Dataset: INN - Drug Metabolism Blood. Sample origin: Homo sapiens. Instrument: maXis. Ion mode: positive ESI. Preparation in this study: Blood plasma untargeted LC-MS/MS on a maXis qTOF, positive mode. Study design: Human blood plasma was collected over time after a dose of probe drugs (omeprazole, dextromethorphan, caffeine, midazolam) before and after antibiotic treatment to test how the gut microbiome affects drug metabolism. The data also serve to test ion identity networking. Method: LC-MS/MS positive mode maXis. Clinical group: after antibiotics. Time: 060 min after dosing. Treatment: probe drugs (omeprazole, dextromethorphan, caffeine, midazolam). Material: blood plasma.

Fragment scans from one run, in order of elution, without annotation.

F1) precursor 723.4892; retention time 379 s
- main peaks: 685.4355 / 686.4396
- other peaks: 336.9801 / 383.1330 / 439.2059 / 441.2042 / 495.2679 / 496.2748 / 551.3192 / 552.3252 / 555.9830 / 589.2969 / 607.3994 / 608.3832 / 609.4073 / 663.4606 / 664.4692 / 665.4961 / 677.4094 / 681.9406 / 687.4357 / 721.5313

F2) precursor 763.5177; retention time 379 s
- main peaks: 101.0728 / 184.0730 / 760.5993 / 761.5897
- other peaks: 124.9977 / 254.8322 / 284.8153 / 292.9250 / 368.1535 / 392.8037 / 402.7298 / 429.9657 / 477.7822 / 501.3945 / 515.0153 / 533.0340 / 597.4653 / 619.5450 / 621.9459 / 647.5554 / 664.3101 / 723.0043

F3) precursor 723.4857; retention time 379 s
- main peaks: 685.4336 / 686.4386
- other peaks: 332.9776 / 383.1375 / 384.1366 / 439.2028 / 495.2595 / 517.3423 / 538.6379 / 551.3245 / 559.7679 / 569.5735 / 607.3958 / 608.3959 / 663.4490 / 664.4562 / 665.4625 / 686.2675 / 687.4390 / 693.1537 / 704.4642 / 720.8278

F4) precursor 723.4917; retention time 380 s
- main peaks: 685.4360 / 686.4396
- other peaks: 155.0283 / 314.7658 / 325.0945 / 385.0489 / 439.2020 / 495.2641 / 496.2651 / 507.5981 / 551.3281 / 551.4114 / 552.3382 / 607.3926 / 608.3976 / 663.4540 / 664.4595 / 665.4673 / 685.3262 / 687.4398 / 706.4573 / 721.5128

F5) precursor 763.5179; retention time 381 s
- main peaks: 101.0710 / 184.0733 / 760.6011
- other peaks: 102.0754 / 132.9845 / 185.0797 / 196.8663 / 307.9846 / 416.0766 / 427.0144 / 447.3042 / 484.3340 / 518.8751 / 589.4748 / 635.2444 / 647.5585 / 651.4263 / 653.0760 / 663.4327 / 664.3249 / 676.3020 / 761.5943

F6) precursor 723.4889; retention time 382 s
- main peaks: 685.4380 / 686.4384
- other peaks: 245.1107 / 258.9879 / 383.1462 / 397.8544 / 441.9254 / 493.8780 / 495.2653 / 551.3243 / 552.3391 / 556.4943 / 607.3943 / 608.4013 / 609.4146 / 663.4500 / 664.4525 / 685.3564 / 685.5352 / 687.4477 / 703.4314 / 721.5762

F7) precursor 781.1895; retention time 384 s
- main peaks: 184.0722 / 781.1880
- other peaks: 116.1069 / 124.9967 / 226.0370 / 355.0693 / 356.0703 / 361.0193 / 371.0975 / 372.1111 / 373.1077 / 430.0643 / 441.3233 / 446.1239 / 447.1115 / 448.1267 / 504.0949 / 505.1018 / 559.7371 / 663.4575 / 691.9019 / 779.2100

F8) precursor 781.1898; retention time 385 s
- main peaks: 781.1882
- other peaks: 184.0747 / 223.0591 / 224.0631 / 225.0431 / 281.0536 / 299.0598 / 301.0574 / 316.0965 / 355.0712 / 356.0720 / 357.0653 / 358.0638 / 359.0677 / 371.1029 / 372.1029 / 373.0943 / 374.0876 / 431.0898 / 445.1237 / 446.1201 / 778.5357

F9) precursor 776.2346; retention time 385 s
- main peaks: 223.0628 / 281.0493 / 355.0704 / 356.0720 / 371.1038 / 372.0994 / 430.0886 / 446.1204 / 503.1177
- other peaks: 206.8916 / 282.0447 / 297.0797 / 299.0600 / 341.0196 / 357.0651 / 359.0250 / 373.0994 / 374.0782 / 429.0798 / 440.9945 / 445.1287 / 504.1111

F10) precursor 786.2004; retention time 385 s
- main peaks: 184.0723 / 782.1899 / 783.1868 / 784.1871
- other peaks: 124.0868 / 125.0909 / 183.9361 / 185.0707 / 266.9861 / 336.9830 / 337.0497 / 344.8516 / 355.7395 / 421.2899 / 450.9081 / 620.5219 / 663.4641 / 749.4888 / 782.5790 / 783.1082 / 783.5637 / 786.1995

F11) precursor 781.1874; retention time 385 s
- main peaks: 781.1906
- other peaks: 184.0733 / 223.0606 / 224.0572 / 299.0646 / 301.0615 / 342.0163 / 355.0774 / 356.0745 / 358.0733 / 359.0641 / 360.0237 / 371.1000 / 372.1038 / 373.0970 / 430.0860 / 431.1003 / 432.0919 / 445.1227 / 447.1139 / 503.1149 / 686.4354

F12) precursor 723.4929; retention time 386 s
- main peaks: 663.4537 / 685.4352 / 686.4370
- other peaks: 174.9522 / 237.2243 / 255.9301 / 289.1698 / 301.9146 / 439.2026 / 488.7535 / 495.2653 / 551.3274 / 552.3339 / 607.3896 / 608.3931 / 657.4722 / 664.3981 / 664.4490 / 665.4608 / 685.2546 / 686.5434 / 687.4520

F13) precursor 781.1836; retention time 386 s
- main peaks: 184.0723 / 781.1920
- other peaks: 124.0876 / 207.0299 / 223.0638 / 242.9345 / 282.0543 / 297.0717 / 301.0623 / 339.0614 / 355.0789 / 356.0697 / 357.0702 / 371.0994 / 372.1097 / 430.0841 / 431.0856 / 434.0394 / 446.1159 / 557.9692 / 663.4510 / 777.4891

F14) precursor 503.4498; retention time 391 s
- main peaks: 503.4520
- other peaks: 80.9485 / 107.9652 / 119.9494 / 165.9213 / 201.0446 / 254.8211 / 275.8910 / 283.9786 / 302.9531 / 306.8911 / 312.9391 / 328.9822 / 338.1689 / 338.7736 / 365.2594 / 402.7927 / 447.4374 / 460.8104 / 464.1353 / 501.3397 / 501.3807

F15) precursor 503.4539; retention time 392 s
- main peaks: 503.4514
- other peaks: 160.9678 / 164.0795 / 167.9227 / 196.8642 / 198.0228 / 248.9011 / 264.1648 / 276.8990 / 279.1232 / 285.1308 / 308.8667 / 358.1119 / 359.0731 / 418.9771 / 443.0516 / 443.1792 / 454.8028 / 467.3175 / 468.3857 / 500.4330 / 501.3894

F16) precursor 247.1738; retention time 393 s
- main peaks: 80.9484 / 124.0863
- other peaks: 77.0180 / 123.0825 / 124.0596 / 125.0941 / 147.9842 / 148.0870 / 149.0885 / 165.1102 / 176.9772 / 189.1142 / 206.1411

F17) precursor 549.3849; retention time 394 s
- main peaks: 250.9211 / 254.8276 / 549.3863
- other peaks: 96.9232 / 183.0369 / 208.8932 / 217.0473 / 257.9540 / 298.3456 / 299.3590 / 383.9084 / 386.3245 / 392.9200 / 411.2687 / 423.2495 / 431.0496 / 493.3878 / 546.4944 / 546.8942 / 547.1613 / 547.3227 / 547.4728

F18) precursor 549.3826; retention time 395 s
- main peaks: 196.8611 / 198.8623 / 247.2421 / 297.3272 / 298.3475 / 303.0137 / 320.1574 / 353.2666 / 455.9838 / 547.1821 / 547.3270 / 549.3870
- other peaks: 158.9852 / 208.8832 / 247.0239 / 266.9194 / 285.2876 / 295.0848 / 383.0067 / 513.0323 / 546.8564 / 547.2375

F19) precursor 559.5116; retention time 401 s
- main peaks: 559.5175
- other peaks: 148.9307 / 184.9670 / 203.0536 / 205.0883 / 223.8804 / 226.8962 / 242.8461 / 248.9664 / 274.8887 / 277.9510 / 295.3307 / 317.1751 / 369.2684 / 388.9162 / 421.8235 / 448.7854 / 458.1245 / 478.9764 / 516.1675 / 557.0381 / 557.4286

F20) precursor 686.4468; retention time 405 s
- main peaks: 686.4412
- other peaks: 90.9806 / 151.8734 / 162.0518 / 180.0688 / 248.8788 / 254.8191 / 254.9882 / 309.8965 / 314.1034 / 355.0486 / 442.9992 / 495.0439 / 511.7260 / 546.2820 / 552.9980 / 575.2763 / 647.9695 / 651.2228 / 683.4227 / 683.9431 / 684.4852

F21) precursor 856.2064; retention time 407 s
- main peaks: 856.2040
- other peaks: 177.0112 / 198.9576 / 207.0363 / 258.8157 / 297.0691 / 298.6833 / 299.0634 / 355.0767 / 356.0675 / 357.0713 / 358.7612 / 380.0909 / 431.0793 / 433.7675 / 434.0745 / 460.0973 / 470.7982 / 586.1167 / 606.9010 / 666.9300 / 738.4141

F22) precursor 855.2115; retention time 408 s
- main peaks: 855.2023
- other peaks: 173.0158 / 223.0635 / 224.0596 / 227.0311 / 266.9969 / 299.0509 / 341.0166 / 355.0691 / 356.0669 / 357.0662 / 359.0320 / 371.0980 / 372.0981 / 373.0952 / 430.0888 / 445.1224 / 446.1217 / 447.1318 / 448.1228 / 852.2323 / 852.2708

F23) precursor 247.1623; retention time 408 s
- main peaks: 124.0869
- other peaks: 80.9479 / 125.0883 / 129.9445 / 148.0826 / 163.9662 / 165.1127 / 186.8910 / 219.8823

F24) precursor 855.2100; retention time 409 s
- main peaks: 855.2070
- other peaks: 266.9973 / 283.0594 / 287.0061 / 299.0634 / 341.0166 / 355.0732 / 356.0692 / 356.8558 / 357.0656 / 360.0349 / 371.1001 / 372.0989 / 373.0883 / 445.1144 / 446.1230 / 505.1047 / 506.1102 / 644.8735 / 681.5461 / 684.8172 / 853.5383

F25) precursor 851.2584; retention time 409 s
- main peaks: 299.0612 / 355.0696 / 359.0280 / 371.0987 / 445.1144 / 446.1163
- other peaks: 223.0627 / 265.0116 / 267.0016 / 281.0451 / 297.0718 / 300.0565 / 305.0709 / 318.7676 / 341.0116 / 360.0232 / 372.1124 / 374.0684 / 429.0900 / 430.0840 / 542.8056 / 815.3157

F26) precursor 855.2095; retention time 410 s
- main peaks: 355.0673 / 855.2122
- other peaks: 179.1423 / 223.0661 / 342.0172 / 356.0602 / 357.0641 / 359.0237 / 371.1036 / 373.1038 / 392.7896 / 429.0877 / 430.0841 / 437.2171 / 448.1151 / 504.1193 / 505.9563 / 516.7359 / 573.5428 / 623.3680 / 641.8900 / 810.8254

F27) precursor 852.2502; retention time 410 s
- main peaks: 223.0605 / 297.0812 / 299.0219 / 341.0132 / 355.0715 / 356.0676 / 357.0817 / 371.1039 / 372.0967 / 374.1076 / 429.0873 / 445.1161 / 635.0510 / 739.0736
- other peaks: 86.1132 / 180.9566 / 266.9992 / 279.8627 / 354.9566 / 446.1145 / 521.8305 / 559.5274

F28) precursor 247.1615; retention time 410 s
- main peaks: 124.0870
- other peaks: 80.9482 / 83.0610 / 125.0885 / 129.9406 / 148.0882 / 187.9910 / 205.1101 / 206.1386 / 207.1438

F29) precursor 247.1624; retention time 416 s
- main peaks: 124.0868
- other peaks: 80.9476 / 107.0626 / 119.9670 / 125.0923 / 129.9386 / 138.9612 / 148.0837 / 176.8504 / 181.9800 / 189.1146 / 190.1097 / 206.1433 / 224.8567

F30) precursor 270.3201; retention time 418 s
- main peaks: 137.0582 / 140.9689 / 186.2161 / 188.1110 / 189.8947 / 254.2476

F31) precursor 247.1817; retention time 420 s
- main peaks: 124.0866
- other peaks: 80.9487 / 103.0347 / 125.0885 / 125.9627 / 145.0311 / 163.0934 / 163.9577 / 165.1124 / 189.1180 / 205.9737 / 206.1321

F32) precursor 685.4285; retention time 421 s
- main peaks: 685.4376
- other peaks: 123.0416 / 148.9411 / 169.1727 / 175.0330 / 181.0208 / 198.8570 / 206.8948 / 295.8891 / 296.2562 / 321.8853 / 342.8683 / 346.9425 / 347.0633 / 388.9610 / 418.7857 / 472.8784 / 494.9886 / 505.3560 / 660.9879 / 683.4296 / 683.7911

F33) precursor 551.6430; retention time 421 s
- main peaks: 80.9499 / 82.9451 / 149.0261 / 198.8655 / 325.1980 / 370.0338 / 381.2916 / 549.2852 / 549.5810
- other peaks: 172.9773 / 177.1078 / 206.8946 / 207.7929 / 298.3274 / 298.3495 / 299.9510 / 347.8425 / 367.7859 / 369.0263 / 405.2412 / 471.3542 / 512.0027

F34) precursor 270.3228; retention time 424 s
- main peaks: 83.0219 / 186.2231 / 190.0034 / 190.1094 / 251.1651 / 253.8725 / 254.2439

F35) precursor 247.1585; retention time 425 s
- main peaks: 124.0882
- other peaks: 82.9458 / 97.0980 / 107.9645 / 117.9600 / 124.0264 / 125.0906 / 153.9745 / 165.1129 / 189.1106 / 206.1402 / 215.7591 / 222.8623 / 230.1378

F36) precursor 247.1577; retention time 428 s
- main peaks: 124.0869
- other peaks: 80.9484 / 125.0903 / 132.9878 / 148.0867 / 159.0077 / 165.1151 / 172.9872 / 179.0017 / 189.1094 / 194.8637 / 196.8680 / 204.9241 / 206.1429 / 213.0297

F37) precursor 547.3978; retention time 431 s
- main peaks: 80.9472 / 193.0174 / 193.9503 / 196.8659 / 198.9920 / 218.9206 / 226.9495 / 232.9021 / 232.9601 / 254.9816 / 267.8381 / 288.8407 / 296.2552 / 305.1417 / 319.0070 / 359.1267 / 383.0025 / 427.9827 / 433.7627 / 518.2628 / 545.0281 / 545.3972

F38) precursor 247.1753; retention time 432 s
- main peaks: 124.0866
- other peaks: 120.9820 / 125.0905 / 129.9353 / 189.1057

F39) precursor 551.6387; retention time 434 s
- main peaks: 81.8861 / 187.9941 / 194.1232 / 196.8663 / 200.8478 / 213.0066 / 218.9216 / 242.8508 / 250.9081 / 266.8481 / 296.8648 / 298.3469 / 305.7850 / 316.8497 / 345.8584 / 347.1917 / 366.1992 / 378.4325 / 429.7460 / 437.1833 / 461.0467 / 549.3503

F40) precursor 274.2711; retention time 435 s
- main peaks: 274.2732
- other peaks: 80.9485 / 87.9798 / 118.9713 / 158.9657 / 175.0328 / 213.2431 / 216.9109 / 228.9138 / 256.1841 / 256.2657 / 257.1487 / 271.9839

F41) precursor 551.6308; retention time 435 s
- main peaks: 551.6317
- other peaks: 198.8619 / 206.8896 / 208.0971 / 242.8523 / 258.0369 / 267.0657 / 288.8903 / 306.8183 / 314.9924 / 320.8503 / 322.0514 / 329.8085 / 350.9353 / 378.8738 / 403.4406 / 410.0198 / 425.8497 / 468.9786 / 492.0025 / 548.6135 / 549.2892

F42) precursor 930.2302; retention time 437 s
- main peaks: 281.0446 / 429.0975 / 930.2271
- other peaks: 180.8950 / 216.9230 / 244.8389 / 255.9727 / 260.9273 / 266.1499 / 272.9064 / 300.0672 / 343.9618 / 373.1011 / 419.0225 / 447.1241 / 492.8000 / 501.8503 / 532.6297 / 653.7636 / 806.7283 / 872.2585 / 916.0218

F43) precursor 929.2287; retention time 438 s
- main peaks: 929.2369
- other peaks: 82.9479 / 188.9914 / 192.9206 / 270.9578 / 277.0971 / 300.8477 / 301.0532 / 322.8616 / 343.2284 / 344.7611 / 355.0654 / 361.0297 / 374.1016 / 377.0356 / 416.1214 / 430.0983 / 509.9899 / 525.7907 / 676.6795 / 681.0170 / 805.5606

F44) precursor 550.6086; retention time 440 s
- main peaks: 80.9484 / 107.9662 / 190.8989 / 196.8634 / 216.9248 / 226.8968 / 240.8503 / 243.9212 / 304.7952 / 318.8893 / 321.0816 / 379.8081 / 393.9293 / 404.9569 / 421.9709 / 432.8707 / 438.1972 / 548.5148 / 549.0530
- other peaks: 259.1363 / 282.1495 / 394.4192

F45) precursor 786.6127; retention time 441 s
- main peaks: 184.0739
- other peaks: 82.9451 / 123.1135 / 138.9038 / 185.0637 / 216.9189 / 226.9489 / 244.9286 / 272.8637 / 302.7943 / 347.1837 / 432.7832 / 449.8135 / 464.9372 / 558.6345 / 572.9125 / 620.8958 / 622.3342 / 658.7176 / 702.2478 / 783.4360 / 783.6842

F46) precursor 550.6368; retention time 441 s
- main peaks: 80.9475 / 196.8633 / 198.8637 / 206.9639 / 240.8563 / 242.0005 / 288.8304 / 294.2162 / 298.3423 / 336.1610 / 354.2604 / 368.7871 / 376.9284 / 384.0070 / 390.0525 / 395.7694 / 416.9579 / 525.2255 / 548.6509
- other peaks: 268.0568 / 384.7563 / 384.9595

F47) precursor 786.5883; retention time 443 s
- main peaks: 184.0711 / 786.5991
- other peaks: 154.9690 / 158.9653 / 165.0092 / 175.0309 / 216.9225 / 265.8422 / 304.8999 / 321.2146 / 404.0522 / 429.9738 / 462.9107 / 535.0239 / 569.1228 / 579.7054 / 586.8888 / 650.8014 / 650.9680 / 744.8558 / 769.9515 / 783.0487

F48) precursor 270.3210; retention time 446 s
- main peaks: 186.2236 / 254.1388 / 254.2433

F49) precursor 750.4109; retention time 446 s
- main peaks: 693.3472 / 709.3810 / 710.3882 / 711.3809
- other peaks: 200.9457 / 204.0680 / 206.8893 / 218.9178 / 242.8526 / 266.8414 / 418.8439 / 487.1832 / 489.1770 / 505.1818 / 555.2173 / 580.8400 / 637.2723 / 661.1042 / 677.3093 / 695.3523 / 712.3934 / 748.5149

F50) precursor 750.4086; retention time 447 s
- main peaks: 709.3879 / 710.3855 / 711.3738
- other peaks: 216.9219 / 226.9515 / 242.8471 / 253.0676 / 301.0599 / 307.9193 / 317.8977 / 340.0513 / 383.9459 / 422.8723 / 427.8599 / 507.1927 / 653.3228 / 656.3254 / 693.3520 / 695.3615 / 696.3417 / 712.4232 / 747.2217

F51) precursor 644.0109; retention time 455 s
- main peaks: 644.0159
- other peaks: 208.8787 / 228.7962 / 256.8818 / 266.9136 / 389.8065 / 408.7567 / 431.7276 / 460.1485 / 474.7340 / 488.7207 / 498.7386 / 500.8376 / 502.6840 / 508.4762 / 536.1495 / 550.2415 / 566.6545 / 600.6892 / 621.6759
